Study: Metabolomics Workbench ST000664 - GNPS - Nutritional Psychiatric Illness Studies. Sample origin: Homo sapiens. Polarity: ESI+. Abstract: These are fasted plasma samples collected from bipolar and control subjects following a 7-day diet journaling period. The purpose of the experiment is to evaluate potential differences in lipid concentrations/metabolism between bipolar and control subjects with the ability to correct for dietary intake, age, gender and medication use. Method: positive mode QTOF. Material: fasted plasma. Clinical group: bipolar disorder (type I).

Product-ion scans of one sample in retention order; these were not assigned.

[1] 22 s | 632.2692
273.1222 64
299.1022 135
299.1385 204
300.1415 217
315.1342 174
425.1328 140
513.2072 101
514.2161 223
614.2305 133
615.2435 999

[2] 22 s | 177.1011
70.0631 97
80.0457 999
98.0534 354
98.9698 103
118.0559 136
120.0741 94
146.0524 163
160.0723 82

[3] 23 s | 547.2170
136.9399 537
202.9685 366
218.9431 417
284.9717 884
300.9469 999
382.9493 452
448.9760 520
464.9506 783
530.1874 252
547.2186 474

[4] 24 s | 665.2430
307.0125 158
315.0981 180
315.1338 318
333.1059 198
443.1388 144
529.2040 223
587.2081 193
629.2186 115
647.2337 262
665.2442 999

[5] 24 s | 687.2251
307.0126 143
309.0105 44
448.9804 47
465.1269 72
483.1352 120
522.8973 46
523.0968 66
627.2197 40
669.2213 64
687.2346 999

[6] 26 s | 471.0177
291.0379 102
307.0128 999
309.0138 36
373.0459 36
389.0124 60
471.0190 265

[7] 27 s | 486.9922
291.0437 36
307.0125 999
389.0164 105
404.9910 35
486.9909 221

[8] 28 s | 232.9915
128.0564 33
130.1250 27
150.9743 58
154.9820 22
155.0750 51
169.0664 31
172.0773 77
185.1033 40
187.1057 32
232.9910 999

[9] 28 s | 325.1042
144.9279 63
160.0372 38
160.9003 373
243.0190 145
325.1068 999

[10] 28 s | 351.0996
59.0616 25
104.9939 27
206.0816 19
209.1993 19
291.0400 556
333.1310 18
351.1009 999

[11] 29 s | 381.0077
176.8739 351
195.0415 147
201.0316 299
217.0007 999
221.0408 314
238.9983 163
239.0147 245
283.1227 355
307.0122 356
381.0059 309

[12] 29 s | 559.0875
291.0354 155
307.0139 763
409.1560 221
452.9678 232
454.9141 175
461.1003 117
471.0858 198
499.1610 122
515.0500 207
559.0928 999

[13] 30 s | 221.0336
98.9767 29
105.0713 40
128.0595 44
138.9411 51
160.9091 25
173.0701 51
175.1167 64
176.0733 39
193.1579 27
221.0338 999

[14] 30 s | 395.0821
201.0259 239
335.0291 73
378.2365 39
395.0870 999

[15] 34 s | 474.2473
59.0632 15
88.0771 316
105.0709 34
121.0630 18
219.1748 14
387.1841 87
411.3351 14
414.2057 202
457.3291 26
474.2478 999

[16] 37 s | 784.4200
376.2596 125
393.2880 35
398.2412 999

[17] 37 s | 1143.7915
376.2591 550
393.2859 999
751.5091 284
768.5352 791
1143.7833 180

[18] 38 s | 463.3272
88.0770 107
293.1864 41
302.1882 40
376.2590 999
446.2980 32
463.3283 892

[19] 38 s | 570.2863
116.9684 128
195.0358 999
376.2570 40
570.2881 917

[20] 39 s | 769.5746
376.2596 999
377.2634 999
393.2862 559
394.2897 556
752.5151 171

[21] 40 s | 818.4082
119.0856 118
281.1400 66
387.1806 256
404.2045 146
415.2111 999
432.2367 519
818.4119 209

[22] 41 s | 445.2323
59.0628 445
253.1949 46
271.2056 101
445.2332 999

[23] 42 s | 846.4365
119.0855 108
281.1389 59
415.2108 999
432.2375 475
846.4413 220

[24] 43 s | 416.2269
119.0861 999
120.0888 554
135.0803 66
136.0837 48
399.2464 44

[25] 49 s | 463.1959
59.0628 278
88.0756 68
195.0349 70
342.0259 88
376.2588 999
399.3306 103
407.0920 74
445.3224 66
446.2959 72
463.1967 903

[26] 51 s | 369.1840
83.0500 103
175.0128 81
227.0484 50
257.0580 87
313.1185 999
369.1837 663

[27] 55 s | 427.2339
59.0628 365
195.0388 14
232.9834 15
233.1067 21
344.9848 17
363.3239 14
391.3165 22
409.3198 15
410.3073 15
427.2354 999

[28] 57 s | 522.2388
260.9931 57
337.0238 124
393.0864 417
449.1484 999
505.2122 63
522.2360 105

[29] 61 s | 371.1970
59.0636 990
116.9685 187
147.0628 84
175.0155 440
195.0380 299
231.0921 53
259.0723 181
268.2622 340
315.1329 751
371.1959 999

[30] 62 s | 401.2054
59.0627 765
178.0055 33
289.0742 78
296.9557 49
300.1686 24
312.1868 102
356.1629 84
356.1790 96
383.3229 76
401.2002 999

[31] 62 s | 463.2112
59.0625 259
195.0330 49
341.0073 29
381.1101 38
399.3268 31
401.1394 31
430.0861 33
445.1504 25
446.1258 47
463.2090 999

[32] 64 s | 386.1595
91.0553 181
150.0327 21
255.0844 17
313.1217 46
326.1806 16
327.0758 37
345.1340 175
369.1804 26
369.2826 21
386.1607 999

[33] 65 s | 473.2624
59.0637 999
195.0394 496
279.0910 715
346.2841 177
390.9758 113
392.3640 113
410.3343 257
415.2821 155
456.3428 135
456.3639 339

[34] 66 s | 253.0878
59.0633 419
88.9375 32
116.9685 700
134.9786 68
195.0356 999
253.0872 111

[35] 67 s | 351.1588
133.0291 107
165.0766 119
193.0636 588
221.0982 83
231.0763 206
231.0885 141
232.9821 85
259.0735 209
277.0829 999
351.1609 105

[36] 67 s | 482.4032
133.0865 238
184.0691 306
279.2339 302
283.1741 819
401.3403 271
411.3360 221
429.3344 706
447.3378 260
465.3720 502
482.3977 999

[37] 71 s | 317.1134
110.1064 95
196.9155 164
214.9411 106
229.0975 82
256.9673 999
271.1961 119
274.9709 90
282.2508 242
282.2690 91
300.2581 156

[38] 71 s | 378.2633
55.0563 94
83.0879 119
100.1124 999
255.9795 78
256.9619 288
257.9591 157
279.0919 123
279.1076 164
296.2623 84
378.2594 556

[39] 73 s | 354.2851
59.0537 101
59.0622 178
103.0756 320
123.1202 42
175.1326 75
232.9765 86
233.9858 29
294.0092 65
319.2610 134
354.2839 999

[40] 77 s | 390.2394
57.0722 48
116.9694 86
117.9716 65
195.0345 203
196.0388 231
306.1800 330
329.9607 48
355.2811 56
372.0549 96
390.2401 999

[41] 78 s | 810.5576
133.0859 8
175.0959 8
177.1128 9
291.2304 23
557.1548 10
616.1745 153
749.5031 7
793.5298 71
807.9140 7
810.5493 999

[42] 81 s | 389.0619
116.9685 264
134.9798 36
195.0368 999
371.0567 183
389.0652 49

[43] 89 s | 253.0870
59.0630 385
116.9682 699
134.9797 45
195.0365 999

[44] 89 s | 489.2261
59.0626 291
105.0706 99
195.0326 97
209.1084 25
237.0830 149
325.2195 31
341.1235 32
392.3504 69
472.3386 38
489.2274 999

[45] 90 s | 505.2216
59.0622 429
195.0375 77
293.2367 19
311.1685 78
311.2202 123
363.2837 42
469.3863 24
488.3673 24
505.2193 999

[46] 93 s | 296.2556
116.9677 178
149.0231 999
166.0086 203
184.0187 249
195.0352 263
196.0406 147
205.0880 129
238.0862 196
279.1638 284
296.2576 877

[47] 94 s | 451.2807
59.0627 505
85.0284 68
195.0297 68
390.9595 145
390.9821 194
399.4523 49
405.3652 197
433.3632 51
434.1642 459
451.2848 999

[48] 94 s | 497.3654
104.1078 40
124.9997 51
184.0735 999
185.0768 300
479.3318 142

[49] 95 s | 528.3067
55.0572 25
59.0635 91
62.0640 27
133.0943 40
387.2855 610
493.3621 55
493.3872 22
510.3000 213
511.3823 34
528.3129 999

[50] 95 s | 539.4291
375.3563 146
391.3544 171
467.3990 157
486.4018 215
503.4018 769
504.4046 332
521.4127 999
521.4327 484
522.4243 446
539.4257 667

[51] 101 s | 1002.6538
459.2316 14
478.3303 19
496.3402 157
518.3224 120
754.9811 16
991.6728 446
992.6753 19
1002.6597 999

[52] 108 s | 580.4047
184.0728 125
504.3448 61
522.3547 999
580.4076 106

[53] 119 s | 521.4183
184.0722 300
195.0345 161
217.0242 113
259.0107 177
401.1921 999
461.1995 319
465.1788 320
503.4066 478
510.3503 273
521.4141 491

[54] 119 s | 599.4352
195.0322 45
319.1951 999
337.2074 97
364.1803 34
526.2883 50
599.4396 643

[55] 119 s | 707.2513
232.9824 65
324.9054 87
427.0122 999
427.0411 61
427.0522 88
445.0232 234
457.1517 535
513.2134 359
704.9915 57
707.2469 876

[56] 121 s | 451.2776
59.0630 999
100.1123 76
175.1105 76
195.0303 186
257.1968 91
352.3268 119
390.9733 451
415.3522 78
416.3164 78
434.1540 357

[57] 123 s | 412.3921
59.0630 999
100.1123 86
217.0157 183
218.0226 205
232.9851 114
293.0066 81
352.0404 209
377.2803 66

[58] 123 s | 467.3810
59.0630 147
122.1042 53
273.0219 40
403.3701 49
404.3603 207
409.3618 49
414.3440 353
432.3558 303
450.3549 154
467.3820 999

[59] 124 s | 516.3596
104.1097 59
161.0199 27
184.0730 114
277.2756 67
457.2938 442
516.3670 999

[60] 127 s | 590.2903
102.0948 61
184.0742 77
387.3311 77
473.2679 641
510.4335 64
531.2501 98
532.3383 999
555.4339 151
573.4020 89
573.4555 348

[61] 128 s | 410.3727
59.0623 455
149.0224 149
167.0372 15
352.3172 15
375.2571 19
393.2316 42
393.3178 29
410.3753 999

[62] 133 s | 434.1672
216.1459 178
223.0522 185
224.0559 264
272.2083 286
280.1184 333
321.0295 240
322.0321 312
336.1803 649
377.0923 323
378.0964 999

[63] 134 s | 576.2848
88.0756 155
277.2100 10
377.0860 54
433.1532 220
433.1735 32
446.3798 13
472.1237 10
489.2303 35
520.2170 19
576.2831 999

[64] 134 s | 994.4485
377.0925 232
433.1543 484
489.2180 999
506.2399 369
865.2983 156
921.3709 77
977.4065 64
977.4399 72
994.4517 374

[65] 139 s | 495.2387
161.1335 43
195.0443 71
217.0171 433
239.0012 999
301.2150 258
401.1851 34
441.3697 71

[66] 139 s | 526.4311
89.0594 40
125.0003 71
184.0734 999
185.0767 501
186.0758 264
327.2009 276
508.3681 173
526.4307 499

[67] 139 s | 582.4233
184.0733 421
524.3675 999
582.4199 122

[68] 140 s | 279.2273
98.9769 480
149.0232 999
158.9961 354
159.0338 157
173.0502 105
177.0139 54
201.0467 693
205.0872 105
219.0525 75
279.2295 219

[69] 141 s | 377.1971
116.9770 96
195.0331 116
237.1826 69
256.9643 609
274.9810 102
295.1952 690
317.0420 79
317.1778 178
354.2460 42
377.1935 999

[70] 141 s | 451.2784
59.0638 343
195.0356 187
295.1871 47
355.2215 52
390.9572 82
390.9810 55
391.1791 55
433.3638 29
434.1566 86
451.2800 999

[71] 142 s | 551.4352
59.0627 59
184.0756 33
295.1946 999
313.2073 225
491.2239 85
551.4388 849

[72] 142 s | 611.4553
279.2359 71
295.1960 941
313.2042 240
355.2174 88
404.3614 74
551.4359 999
558.4533 83
569.4466 77
576.4756 249
594.4735 148

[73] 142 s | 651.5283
59.0625 101
184.0750 232
185.0785 46
232.9838 28
291.0311 37
375.3041 24
489.2263 116
547.2777 102
607.3741 31
651.5267 999

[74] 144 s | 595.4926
391.3529 112
401.1924 802
403.3585 96
405.3724 143
435.3506 144
559.4689 545
560.4756 489
577.4814 999
578.4848 122
595.4844 524

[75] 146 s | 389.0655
116.9680 292
134.9778 39
195.0360 999
371.0546 198
389.0656 63

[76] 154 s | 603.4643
321.2105 999
339.2196 130
603.4672 752

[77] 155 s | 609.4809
327.2279 999
415.2079 240
551.3926 137
609.4855 134

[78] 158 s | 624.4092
59.0627 297
506.2914 57
525.3749 49
562.3219 222
564.1807 34
564.3461 43
571.4758 34
589.4871 74
607.5104 32
624.4134 999

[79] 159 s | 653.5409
337.0238 39
393.0836 36
525.1826 154
581.2416 523
637.3053 999
653.5438 167

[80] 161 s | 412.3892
59.0630 775
218.0168 131
232.9862 138
293.0079 77
311.0071 27
311.2336 27
352.0446 56
395.2217 45
412.3879 999

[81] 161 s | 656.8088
525.1777 85
527.1835 94
581.2401 262
582.2446 104
583.2470 415
637.3024 735
639.3109 999
640.3132 199
654.3300 79
656.8093 121

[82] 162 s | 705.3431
69.0465 218
645.3270 409
659.2749 999
705.3400 781

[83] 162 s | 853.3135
217.0185 243
659.2877 588
735.2764 59
793.2458 25
793.3112 31
853.3137 999

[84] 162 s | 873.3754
195.0360 250
237.0832 999
637.2913 37
638.3199 45
659.2692 40
843.2827 34
873.3861 601

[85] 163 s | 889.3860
59.0627 67
195.0364 301
253.0890 999
695.3575 299
889.3835 270

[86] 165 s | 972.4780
581.2405 165
637.3047 999
654.3297 246
972.4807 164

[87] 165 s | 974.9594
581.2379 192
637.3030 999
638.3066 55
639.3051 52
654.3271 183
659.2917 706
966.4454 44
974.9622 630

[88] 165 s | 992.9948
354.3492 31
581.2404 211
637.3053 999
654.3349 184
695.3585 691
696.3674 55
993.0016 69

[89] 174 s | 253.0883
59.0623 377
88.9377 44
116.9683 757
134.9783 60
195.0356 999
253.0893 117

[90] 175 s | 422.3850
89.0613 147
133.0845 55
151.0968 221
257.2411 46
319.2831 999
321.2086 42
405.3586 340
422.3844 241

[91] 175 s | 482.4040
89.0606 120
133.0847 175
177.1104 61
283.1728 709
283.1968 64
341.3036 189
419.3924 85
447.3824 80
465.3734 300
482.4008 999

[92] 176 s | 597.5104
263.2458 253
281.2471 299
317.2671 236
537.3069 88
539.4022 154
544.4938 441
561.4831 123
562.4875 999
579.4910 359
580.5001 159

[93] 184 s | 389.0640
116.9677 304
134.9787 56
152.9888 31
195.0364 999
329.0034 30
371.0533 186

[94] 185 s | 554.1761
207.0329 96
223.0631 276
225.0413 38
266.9981 212
281.0521 232
297.0799 73
341.0215 47
355.0699 812
371.1009 999
554.1735 235

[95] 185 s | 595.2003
59.0611 475
279.2343 95
392.3684 90
405.3635 153
431.3484 95
542.4543 265
559.4605 215
560.4779 983
578.4830 438
595.1961 999

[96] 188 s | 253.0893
59.0631 430
88.9378 43
116.9684 695
134.9776 47
195.0362 999
253.0883 123

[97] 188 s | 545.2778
91.0539 48
165.0309 39
183.0429 211
195.0340 31
229.0031 432
240.0896 56
379.1115 133
435.1700 999
545.2780 457

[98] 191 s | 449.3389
59.0626 985
104.9910 39
116.9689 38
117.0123 42
147.0271 34
195.0367 61
367.2850 337
389.2587 106
432.3555 33
449.3384 999

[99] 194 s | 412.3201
100.1139 106
217.0180 993
218.0208 999
232.9828 170
275.2578 475
293.0032 135
311.0091 99
330.2437 112
352.3113 139
395.2932 115

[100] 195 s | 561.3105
217.0175 999
367.2821 137
561.3125 255

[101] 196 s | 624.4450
165.0900 343
431.3897 999
564.2182 65
589.4866 85
589.5090 55
607.4226 182
624.4476 760

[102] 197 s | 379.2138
59.0615 50
71.0867 83
149.0233 999
217.0191 550
249.0692 103
338.2042 291
362.2380 124
379.2112 381

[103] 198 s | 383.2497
323.2255 999
341.2379 163
383.2477 178

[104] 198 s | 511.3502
59.0623 367
184.0751 171
195.0298 35
511.3462 999

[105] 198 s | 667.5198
309.2108 191
323.2266 446
324.2353 20
327.2245 40
341.2358 112
383.2480 44
607.4957 347
667.5133 999

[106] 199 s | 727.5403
309.2106 135
323.2276 171
341.2374 52
383.2476 80
443.2684 225
607.4961 195
667.5168 999
685.5291 38
727.5389 97

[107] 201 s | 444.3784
59.0628 732
100.1122 52
309.2110 36
310.2151 120
323.2292 126
324.2306 371
325.2276 27
342.2383 78
384.2531 79
444.3802 999

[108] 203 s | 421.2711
59.0604 64
112.9996 223
154.9367 65
169.0256 999
198.9595 65
300.9878 159
314.0007 116
338.9688 141
339.2167 60
421.2696 692

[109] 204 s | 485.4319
100.1127 225
195.0326 57
291.2017 84
323.2314 361
324.2275 999
342.2391 265
384.2473 145
427.0196 68
427.3555 76
468.3625 213

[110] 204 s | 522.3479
104.1128 67
116.9678 61
149.1023 35
184.0695 107
195.0361 999
469.4041 205
487.4288 244
505.4207 319
522.3494 745

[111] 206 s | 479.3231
59.0624 515
140.0680 40
164.0698 56
195.0328 40
317.1738 37
415.3665 50
443.3679 145
443.3834 36
461.3882 411
479.3254 999

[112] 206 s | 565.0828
195.0359 327
268.9537 45
310.9932 46
329.0101 176
371.0555 999
529.8768 49

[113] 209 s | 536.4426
59.0628 52
281.0521 86
326.9713 37
341.0245 62
414.3693 66
442.3646 105
460.3808 245
478.3891 999
519.3022 55
536.4410 718

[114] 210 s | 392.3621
57.0780 39
59.0622 381
149.0233 999
150.0269 515
167.0347 124
168.0398 105
271.9503 35
280.1642 69
351.3097 48
392.3643 213

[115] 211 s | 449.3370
59.0634 834
195.0347 102
301.9637 36
449.3410 999

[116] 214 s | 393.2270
59.0622 178
149.0232 518
150.0274 237
151.0294 149
167.0346 89
168.0367 56
292.1941 56
302.1869 60
375.3569 56
376.2591 999

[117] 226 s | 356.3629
59.0629 999
161.0955 59
249.1851 210
253.1460 84
298.3121 34
298.3304 46
303.3094 96
339.3169 37
339.3390 122
356.3596 495

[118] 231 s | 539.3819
59.0630 265
104.1061 74
125.0041 30
184.0721 65
223.0703 28
419.2615 39
479.2615 75
503.2078 34
537.6974 46
539.3872 999
